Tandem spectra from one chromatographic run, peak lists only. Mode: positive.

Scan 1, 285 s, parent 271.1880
104.017 45%
104.993 58%
107.047 43%
133.019 49%
133.049 62%
146.977 43%
148.022 43%
149.002 44%
151.035 46%
173.037 63%
185.035 76%
196.034 49%
200.005 58%
200.947 47%
201.020 100%
201.995 59%
215.012 48%
219.034 49%
222.988 59%
245.001 43%
249.032 47%
265.027 50%

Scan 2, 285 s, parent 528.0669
131.073 85%
132.957 78%
136.008 92%
147.888 68%
148.936 98%
231.043 77%
242.056 98%
248.095 73%
252.959 67%
253.092 68%
272.279 58%
300.175 68%
306.868 57%
311.104 77%
315.093 80%
438.959 83%
463.239 83%
485.269 62%
503.072 60%
506.037 65%
514.286 83%
518.293 100%

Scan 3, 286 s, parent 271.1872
106.993 39%
131.013 44%
133.051 77%
142.001 43%
142.027 45%
151.034 46%
151.054 49%
164.979 40%
172.994 42%
182.039 43%
191.041 43%
196.037 43%
199.061 41%
200.050 43%
201.027 100%
202.958 41%
204.980 46%
206.003 41%
212.986 40%
247.032 51%
265.036 57%
268.023 62%

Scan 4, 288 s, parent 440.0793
121.066 64%
134.052 35%
146.064 68%
210.934 36%
218.085 38%
221.081 38%
227.001 39%
235.020 43%
241.005 37%
242.044 100%
259.022 53%
260.029 41%
262.109 45%
265.008 41%
277.041 40%
279.048 36%
284.062 41%
287.023 38%
295.058 40%
313.060 46%
348.017 46%
403.054 37%

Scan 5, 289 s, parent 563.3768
107.963 5%
110.033 6%
117.089 6%
124.077 5%
164.961 5%
212.986 5%
287.006 5%
341.072 7%
345.749 5%
363.726 6%
404.158 5%
417.076 5%
429.314 5%
436.436 5%
438.743 6%
444.234 6%
464.817 5%
518.937 6%
530.283 5%
556.222 6%
557.942 5%
563.376 100%

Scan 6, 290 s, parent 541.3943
95.011 67%
102.067 70%
108.098 83%
109.101 69%
116.027 70%
117.088 70%
135.003 73%
166.032 92%
172.100 70%
172.968 77%
199.094 73%
247.928 70%
248.907 70%
299.163 75%
321.937 91%
339.983 95%
342.908 86%
382.170 86%
395.976 72%
451.496 78%
453.954 100%
466.818 72%

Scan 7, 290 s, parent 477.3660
107.967 32%
133.088 23%
143.113 23%
146.055 24%
146.175 38%
148.169 22%
165.878 30%
171.120 20%
175.066 24%
185.021 17%
221.040 14%
229.138 32%
246.877 12%
249.143 27%
249.228 24%
250.178 100%
251.182 37%
331.198 25%
335.154 34%
366.106 19%
420.252 17%
474.210 20%

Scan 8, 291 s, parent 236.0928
117.017 35%
119.051 38%
120.058 33%
130.117 35%
132.046 44%
134.056 73%
135.040 35%
147.059 40%
149.062 63%
161.078 44%
162.052 84%
176.076 48%
177.043 39%
177.071 33%
178.052 37%
179.001 35%
188.032 100%
203.060 66%
206.042 55%
215.030 32%
220.059 36%
221.061 44%

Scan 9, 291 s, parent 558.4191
117.088 60%
125.960 71%
157.122 55%
231.936 68%
233.071 53%
242.174 47%
266.975 47%
267.163 63%
283.081 69%
287.019 49%
295.087 69%
326.894 48%
330.177 68%
349.102 47%
371.944 68%
469.924 63%
471.211 53%
477.235 57%
521.038 44%
537.272 53%
555.331 71%
555.678 100%

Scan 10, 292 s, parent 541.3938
95.022 71%
97.069 66%
123.077 75%
128.987 68%
168.971 75%
203.037 89%
237.949 91%
238.948 65%
240.023 69%
255.109 68%
289.828 100%
329.172 98%
380.926 69%
383.167 88%
393.304 68%
394.217 77%
414.969 71%
423.470 80%
424.469 69%
442.486 71%
451.500 68%
524.638 91%

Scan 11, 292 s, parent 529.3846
95.086 49%
102.065 65%
131.947 55%
139.043 44%
140.144 70%
141.144 52%
156.137 90%
195.090 43%
213.125 51%
248.923 51%
250.171 45%
251.142 44%
328.101 45%
342.259 98%
343.262 46%
346.804 50%
352.132 52%
368.280 47%
449.274 48%
482.380 57%
483.395 100%
483.434 50%

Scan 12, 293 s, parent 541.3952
150.969 41%
207.047 47%
212.136 54%
228.933 40%
277.795 40%
288.008 41%
296.871 49%
330.967 40%
395.134 39%
395.483 100%
395.989 39%
404.498 74%
414.478 46%
424.470 48%
424.982 41%
433.908 40%
447.015 39%
451.475 67%
454.941 41%
466.995 40%
535.350 45%
538.297 38%

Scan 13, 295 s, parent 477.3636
118.064 59%
124.992 44%
160.035 100%
190.011 33%
218.079 44%
223.122 53%
237.170 53%
243.150 52%
244.082 36%
250.181 71%
253.142 34%
262.177 46%
297.070 35%
330.839 46%
338.903 52%
346.096 37%
376.665 35%
434.252 38%
446.133 42%
447.120 54%
447.155 56%
475.281 39%

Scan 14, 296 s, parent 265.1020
134.061 37%
136.008 44%
138.035 36%
142.020 34%
149.059 96%
159.056 34%
159.114 36%
162.078 37%
163.057 41%
173.049 40%
174.035 34%
187.062 84%
188.060 34%
190.053 74%
190.090 100%
195.060 34%
198.043 37%
201.066 42%
217.095 34%
228.084 43%
229.982 39%
231.034 40%

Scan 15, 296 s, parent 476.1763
107.967 31%
160.035 53%
161.038 28%
167.100 33%
179.108 31%
188.066 26%
198.082 26%
218.076 36%
233.029 33%
250.185 52%
251.183 29%
253.117 28%
269.063 27%
341.097 30%
368.188 33%
384.832 35%
395.795 35%
446.129 100%
447.124 45%
453.133 38%
461.162 27%
476.171 57%

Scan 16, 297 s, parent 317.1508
117.058 9%
133.056 7%
145.054 11%
146.055 7%
148.040 8%
149.060 100%
150.065 18%
151.068 10%
159.072 9%
160.038 9%
160.073 7%
161.044 9%
163.064 12%
164.037 10%
164.065 13%
175.064 11%
179.057 35%
181.049 9%
190.086 31%
203.057 7%
218.083 95%
219.084 9%

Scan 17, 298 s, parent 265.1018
119.053 35%
122.002 39%
138.027 34%
139.082 50%
140.033 62%
142.015 46%
148.041 47%
149.055 71%
154.013 56%
160.052 39%
161.080 34%
174.058 34%
176.057 54%
179.058 39%
187.049 100%
188.033 46%
190.086 68%
201.065 99%
216.109 38%
218.080 99%
238.969 41%
241.097 39%

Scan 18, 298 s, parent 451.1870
138.053 49%
149.058 7%
179.059 6%
180.057 4%
190.086 13%
218.082 100%
219.085 11%
239.075 5%
246.149 5%
258.035 5%
258.070 4%
273.050 7%
291.062 6%
305.046 5%
309.076 8%
311.141 7%
323.058 4%
327.098 8%
342.120 4%
357.143 30%
360.124 4%
426.194 4%

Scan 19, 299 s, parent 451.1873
138.052 44%
149.059 9%
154.016 7%
169.079 8%
172.971 8%
179.058 8%
190.085 12%
191.087 7%
218.082 100%
219.088 14%
246.147 7%
258.078 10%
273.060 6%
291.078 6%
292.067 8%
305.048 9%
311.137 6%
311.159 7%
327.088 7%
357.141 36%
360.129 10%
427.859 6%

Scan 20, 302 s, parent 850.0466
158.963 22%
206.995 18%
305.096 20%
337.091 18%
348.979 20%
359.947 22%
365.223 18%
397.884 18%
399.967 15%
441.064 15%
441.984 16%
468.187 16%
495.999 17%
497.153 22%
543.959 15%
564.079 31%
581.120 19%
585.682 19%
605.754 15%
807.997 100%
808.434 18%
811.011 17%

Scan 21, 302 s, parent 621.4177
144.070 10%
279.083 6%
300.738 6%
301.142 7%
308.820 7%
336.982 6%
339.948 7%
361.925 6%
364.120 7%
373.081 7%
385.918 7%
408.233 7%
409.183 7%
479.490 9%
480.558 6%
499.565 6%
511.563 7%
542.836 7%
592.120 6%
613.124 6%
618.730 8%
621.418 100%

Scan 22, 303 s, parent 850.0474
175.989 20%
225.097 23%
237.937 17%
258.961 16%
288.916 20%
339.929 17%
359.004 17%
359.924 18%
501.012 20%
532.834 19%
541.539 18%
543.963 17%
563.971 32%
586.805 18%
593.782 21%
624.054 17%
637.410 19%
698.988 20%
806.771 17%
807.996 100%
808.083 27%
809.018 25%

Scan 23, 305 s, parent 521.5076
106.071 40%
150.969 37%
152.983 46%
165.056 51%
175.991 100%
193.158 36%
199.094 55%
227.925 49%
246.880 43%
257.825 34%
259.134 42%
287.164 43%
291.175 52%
297.138 37%
341.039 35%
361.092 35%
371.860 37%
449.966 42%
451.969 41%
453.960 35%
454.946 71%
490.214 55%

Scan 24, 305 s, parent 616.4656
133.086 80%
139.080 85%
143.998 71%
167.069 64%
172.856 100%
187.117 64%
200.205 51%
233.175 62%
295.124 69%
306.171 64%
311.979 75%
356.730 73%
357.140 56%
394.074 55%
432.847 65%
432.917 51%
462.498 85%
492.261 76%
524.027 71%
556.593 58%
588.662 73%
594.350 56%

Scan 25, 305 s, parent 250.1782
96.057 43%
122.066 51%
134.056 29%
134.943 34%
149.055 48%
151.047 42%
154.981 34%
160.072 43%
196.054 100%
203.080 53%
224.098 27%
234.115 29%
234.950 42%
239.880 5%

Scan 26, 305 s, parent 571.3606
101.946 45%
136.083 46%
158.996 30%
176.034 49%
194.008 31%
204.942 29%
255.148 43%
277.098 34%
285.090 46%
327.067 29%
341.170 48%
341.873 36%
355.074 33%
355.682 31%
364.976 37%
387.081 45%
422.176 26%
443.818 36%
463.972 43%
490.148 66%
569.339 46%
571.353 100%

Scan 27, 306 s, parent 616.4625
133.081 84%
232.968 65%
259.006 56%
264.865 71%
266.923 73%
278.970 62%
292.906 60%
323.975 58%
336.923 69%
377.944 69%
378.994 60%
393.194 69%
403.822 62%
412.034 100%
417.995 62%
422.892 58%
429.132 80%
529.138 78%
584.954 58%
595.024 62%
613.858 58%
614.399 95%

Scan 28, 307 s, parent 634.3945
105.070 18%
106.073 8%
112.075 17%
150.065 9%
165.089 9%
166.092 10%
175.132 9%
177.107 8%
183.150 8%
194.076 29%
212.150 11%
263.072 8%
265.155 32%
266.153 8%
267.167 9%
341.884 9%
403.230 9%
414.238 100%
415.242 31%
416.242 12%
417.254 9%
556.654 11%

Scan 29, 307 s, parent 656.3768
102.065 14%
176.049 15%
242.908 13%
277.135 10%
280.928 9%
283.858 10%
285.134 12%
324.932 13%
332.114 10%
365.086 9%
376.846 11%
388.931 11%
397.107 10%
408.225 21%
431.862 11%
437.230 10%
454.011 11%
455.033 10%
507.288 13%
509.327 11%
521.833 11%
656.380 100%

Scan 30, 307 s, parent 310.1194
121.066 100%
128.059 43%
134.067 40%
155.976 35%
174.067 30%
176.023 17%
197.047 36%
202.057 32%
213.064 19%
218.979 25%
238.032 31%
266.172 14%
268.848 30%

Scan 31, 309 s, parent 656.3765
121.069 29%
141.989 25%
162.090 25%
204.896 36%
318.172 40%
336.109 33%
354.204 27%
357.185 28%
393.146 24%
405.291 33%
408.853 26%
435.260 26%
464.666 33%
476.466 28%
484.817 24%
485.269 24%
491.868 29%
562.941 26%
590.900 31%
649.527 27%
653.917 24%
656.370 100%

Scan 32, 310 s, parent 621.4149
117.086 24%
123.037 28%
131.070 34%
267.860 32%
289.185 39%
302.189 34%
328.894 38%
336.989 25%
370.246 30%
380.806 30%
416.129 28%
420.971 29%
438.259 25%
443.378 33%
460.138 30%
464.383 30%
490.179 32%
586.361 34%
593.336 35%
605.171 36%
619.392 59%
621.422 100%

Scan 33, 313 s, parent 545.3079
95.084 19%
135.000 21%
155.984 23%
159.112 19%
175.987 22%
176.904 18%
188.978 20%
195.878 24%
242.995 28%
293.073 20%
297.065 21%
319.036 25%
335.055 21%
373.058 22%
404.484 20%
431.932 19%
452.142 23%
503.925 22%
507.775 21%
510.155 19%
527.911 24%
545.305 100%

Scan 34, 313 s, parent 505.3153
102.067 25%
123.044 21%
166.191 32%
202.063 20%
205.047 40%
245.041 27%
273.101 22%
292.082 19%
301.089 22%
311.076 20%
315.236 22%
350.915 20%
410.115 51%
436.158 22%
461.202 22%
467.076 19%
467.106 25%
482.585 24%
484.090 34%
490.249 22%
503.300 25%
505.322 100%

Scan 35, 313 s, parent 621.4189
155.120 24%
177.004 23%
200.050 24%
205.058 21%
249.187 26%
293.997 23%
324.882 27%
329.208 22%
334.007 21%
415.111 22%
430.093 19%
495.999 24%
522.233 21%
537.111 21%
547.381 21%
565.087 21%
574.179 22%
574.336 22%
605.269 23%
619.407 100%
619.859 27%
621.416 31%

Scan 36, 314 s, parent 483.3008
132.081 99%
160.049 63%
200.037 62%
203.114 62%
236.221 54%
244.011 50%
245.045 71%
294.164 50%
320.043 56%
325.076 56%
327.124 49%
350.830 67%
363.191 52%
409.054 52%
409.128 49%
410.123 99%
418.129 69%
424.113 56%
436.134 96%
437.305 61%
466.077 74%
483.297 100%

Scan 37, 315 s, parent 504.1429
130.069 29%
132.080 100%
200.037 62%
205.047 57%
206.051 34%
217.046 36%
218.052 41%
245.047 29%
279.053 28%
290.825 28%
299.050 33%
364.118 35%
380.079 31%
410.117 96%
411.131 31%
436.136 28%
457.073 30%
466.079 33%
466.088 42%
466.183 69%
467.087 36%
484.102 60%

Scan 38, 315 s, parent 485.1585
120.081 32%
132.081 100%
133.084 23%
200.035 17%
205.048 53%
223.907 17%
243.000 24%
245.045 21%
258.052 24%
301.107 22%
329.101 18%
341.100 45%
342.097 22%
364.122 25%
398.110 18%
405.054 19%
410.122 61%
411.127 17%
448.073 27%
466.080 24%
466.186 28%
467.179 21%

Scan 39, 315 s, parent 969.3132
200.040 45%
202.070 44%
204.032 31%
205.053 52%
273.117 33%
339.053 39%
353.070 33%
410.113 61%
414.109 38%
448.060 55%
466.082 76%
466.182 61%
478.155 44%
484.106 48%
488.170 58%
490.201 33%
504.128 50%
510.148 100%
522.145 39%
523.145 66%
540.132 63%
540.168 42%

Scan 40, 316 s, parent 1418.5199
127.021 13%
255.968 12%
308.792 12%
343.115 11%
353.770 11%
360.106 10%
411.138 13%
417.889 14%
429.396 10%
466.169 10%
468.200 10%
483.193 9%
488.092 13%
488.165 100%
488.223 12%
489.173 39%
490.171 13%
540.165 10%
595.112 11%
748.852 10%
802.824 10%
1134.224 12%

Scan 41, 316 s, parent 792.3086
101.036 7%
169.129 8%
194.088 8%
207.053 7%
218.089 7%
231.218 7%
254.903 7%
301.698 9%
305.165 10%
312.116 7%
325.291 7%
327.131 100%
327.232 7%
328.133 20%
329.130 11%
333.272 7%
335.948 8%
347.208 7%
374.150 6%
485.795 7%
505.150 8%
590.136 6%

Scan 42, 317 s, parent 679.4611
97.027 2%
134.158 2%
269.096 2%
370.904 2%
371.157 2%
429.293 2%
454.091 2%
466.087 2%
486.594 3%
487.345 2%
526.106 2%
545.385 2%
572.125 2%
593.554 2%
601.080 3%
616.173 2%
624.680 2%
636.079 2%
651.801 2%
664.515 3%
674.744 2%
679.462 100%

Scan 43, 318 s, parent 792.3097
144.072 35%
215.082 20%
239.086 23%
261.108 22%
327.134 100%
328.139 22%
329.114 23%
341.237 22%
346.104 23%
455.241 24%
483.250 21%
487.196 22%
488.422 23%
510.173 20%
513.780 20%
519.839 20%
532.150 20%
584.223 20%
605.024 21%
606.057 23%
703.394 20%
708.052 21%

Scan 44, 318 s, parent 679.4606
212.936 2%
216.937 2%
277.042 2%
279.163 2%
294.929 2%
361.111 2%
362.879 2%
371.229 2%
435.916 2%
510.163 2%
510.393 2%
545.580 2%
548.941 2%
565.152 2%
580.193 2%
631.458 2%
638.037 2%
638.389 2%
643.746 2%
669.470 2%
677.413 2%
679.461 100%

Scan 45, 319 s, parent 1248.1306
129.102 15%
195.154 23%
222.964 12%
242.279 18%
249.102 11%
307.157 11%
318.140 12%
327.134 100%
328.133 49%
333.061 11%
410.875 12%
714.889 16%
842.790 14%
845.734 12%
922.889 18%
942.394 13%
967.239 12%
986.961 14%
997.324 14%
998.003 12%
1063.284 12%
1187.917 11%

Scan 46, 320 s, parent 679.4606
181.020 3%
245.052 8%
283.174 3%
325.966 3%
341.869 3%
377.213 3%
382.088 4%
408.860 3%
408.893 4%
474.209 3%
511.202 4%
535.589 4%
565.117 3%
576.111 3%
580.807 4%
597.323 3%
598.739 3%
644.873 3%
657.861 4%
657.958 3%
675.379 3%
679.460 100%

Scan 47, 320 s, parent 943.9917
175.087 85%
239.175 100%
269.256 62%
365.116 73%
434.903 58%
476.139 81%
510.150 90%
540.760 67%
577.120 69%
609.776 75%
635.275 73%
653.992 52%
660.795 69%
667.925 48%
680.058 63%
691.184 62%
729.077 71%
732.063 85%
736.177 67%
760.800 62%
857.798 56%
942.455 58%

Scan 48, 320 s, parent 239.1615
138.974 31%
143.073 37%
149.013 44%
160.906 34%
175.047 33%
190.989 30%
196.237 7%
210.108 100%

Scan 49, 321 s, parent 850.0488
134.855 19%
142.098 17%
161.025 22%
245.942 16%
328.970 17%
341.895 18%
343.140 22%
359.943 15%
371.203 19%
377.747 18%
411.945 20%
552.037 17%
605.733 16%
606.772 16%
655.976 23%
675.972 28%
709.959 16%
760.086 20%
805.013 18%
807.692 17%
807.998 100%
810.013 21%

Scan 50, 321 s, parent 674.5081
180.054 100%
244.129 67%
246.764 96%
265.023 67%
270.272 78%
307.848 69%
319.213 78%
388.923 76%
389.150 69%
396.896 82%
413.866 71%
425.811 73%
457.175 67%
484.918 65%
528.400 80%
567.127 73%
581.133 86%
630.868 80%
644.893 73%
669.830 75%
672.284 67%
672.341 65%

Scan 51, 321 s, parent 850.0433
146.936 15%
184.042 19%
245.128 24%
254.982 15%
316.934 16%
319.928 17%
324.943 15%
326.135 26%
339.027 16%
367.920 17%
371.153 16%
379.940 18%
503.005 17%
529.870 22%
554.847 16%
563.975 27%
623.974 19%
636.003 20%
670.366 17%
675.997 33%
807.999 100%
809.013 33%

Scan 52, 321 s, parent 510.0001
117.097 100%
123.035 45%
133.095 80%
135.047 95%
140.952 38%
149.060 76%
191.061 70%
201.978 71%
205.055 82%
215.143 64%
248.885 61%
264.855 53%
270.976 67%
289.834 53%
293.056 65%
305.074 64%
324.021 59%
381.194 92%
399.808 36%
409.263 39%
465.116 53%
489.328 38%

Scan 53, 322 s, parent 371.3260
123.110 52%
135.871 41%
140.143 49%
141.092 50%
168.815 44%
170.987 26%
230.928 40%
237.023 38%
237.151 44%
246.245 50%
267.925 42%
268.264 100%
269.258 54%
270.858 20%
272.236 47%
303.155 30%
312.267 32%
326.081 13%
342.061 50%
369.212 32%

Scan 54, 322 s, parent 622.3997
135.003 57%
146.091 70%
171.930 71%
220.268 66%
221.084 53%
229.071 71%
279.093 66%
281.936 49%
311.129 49%
345.870 49%
367.718 66%
379.967 66%
404.806 50%
437.214 67%
488.431 54%
555.141 100%
556.146 54%
564.362 66%
573.159 69%
575.180 53%
586.331 61%
619.359 74%

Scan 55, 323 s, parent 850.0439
107.965 17%
218.067 20%
319.954 17%
330.810 19%
331.223 18%
352.412 24%
437.196 97%
438.200 60%
439.211 19%
441.201 18%
480.004 18%
508.758 19%
583.973 24%
655.984 17%
663.966 20%
675.979 18%
675.991 25%
682.661 19%
693.998 20%
760.378 21%
807.994 100%
809.014 28%

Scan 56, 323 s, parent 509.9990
126.087 54%
128.948 94%
131.066 76%
191.055 54%
201.085 72%
214.916 100%
246.904 94%
247.120 72%
268.799 100%
305.130 52%
309.159 60%
339.251 94%
341.237 66%
347.917 52%
354.057 98%
401.804 86%
438.196 48%
446.237 54%
464.366 74%
466.938 50%
479.045 80%
491.775 38%

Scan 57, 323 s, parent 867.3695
103.055 4%
123.924 4%
182.101 4%
286.173 5%
292.065 5%
326.110 3%
328.212 3%
328.930 4%
331.226 5%
407.819 4%
419.086 4%
452.951 3%
453.168 100%
454.171 38%
455.172 6%
455.178 15%
456.161 8%
593.811 4%
606.101 3%
626.980 3%
627.165 5%
863.509 4%

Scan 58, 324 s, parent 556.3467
115.000 43%
123.951 33%
127.949 29%
133.017 33%
133.973 32%
137.129 45%
150.028 27%
175.973 28%
215.033 35%
215.085 38%
218.958 42%
259.111 41%
299.028 39%
336.076 27%
390.066 34%
438.205 32%
451.660 51%
468.846 34%
497.299 36%
501.119 45%
513.812 41%
556.347 100%

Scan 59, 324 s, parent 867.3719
200.797 4%
207.073 4%
209.817 5%
250.801 4%
257.062 5%
354.999 4%
390.699 5%
394.280 6%
426.908 5%
445.043 6%
451.736 5%
452.176 4%
452.926 4%
453.169 100%
454.171 42%
454.392 4%
455.169 9%
457.201 4%
464.091 4%
491.921 6%
582.800 4%
615.743 4%

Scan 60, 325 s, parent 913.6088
116.068 82%
258.948 60%
280.088 63%
334.906 70%
356.989 86%
379.137 81%
391.888 70%
397.936 60%
420.987 63%
424.851 84%
499.236 79%
525.937 67%
528.982 93%
537.364 67%
549.842 67%
583.103 60%
626.766 72%
664.289 61%
781.443 100%
789.453 68%
891.627 65%
913.610 100%

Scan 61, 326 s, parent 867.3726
173.033 15%
176.877 16%
207.110 18%
239.086 22%
269.949 24%
278.199 17%
324.871 18%
331.770 15%
352.087 19%
388.437 18%
453.167 100%
454.166 64%
455.173 16%
504.944 17%
537.134 20%
643.151 21%
654.135 16%
664.335 16%
673.808 20%
739.368 22%
770.250 17%
771.720 17%

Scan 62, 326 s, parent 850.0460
175.999 35%
211.131 35%
247.005 36%
303.110 26%
369.029 25%
411.025 26%
437.192 39%
438.217 26%
452.926 32%
484.007 35%
544.614 28%
559.000 32%
563.959 24%
581.115 29%
597.951 25%
655.959 44%
656.056 32%
675.983 29%
714.182 30%
739.411 27%
808.005 100%
850.035 30%

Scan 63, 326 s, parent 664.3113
319.196 19%
359.864 18%
386.849 20%
437.166 23%
437.208 26%
438.201 20%
439.201 27%
441.222 21%
457.193 24%
472.525 18%
475.293 19%
483.933 20%
488.250 22%
502.216 20%
514.198 30%
551.229 21%
553.943 34%
554.665 21%
636.330 23%
661.379 22%
662.756 22%
664.303 100%

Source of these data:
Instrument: maXis
Study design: Spectral library of NIH Natural Product Library compounds, each acquired as a single pure compound at 10 µM in methanol by LC-MS/MS. There is no biological comparison; the runs serve as reference spectra.
Run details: method: Bruker maXis qTOF, positive ESI, C18 reversed phase LC-MS/MS; material: natural product library compound MLS001162662; run type: standard
Project: NIH Natural Products Library
MassIVE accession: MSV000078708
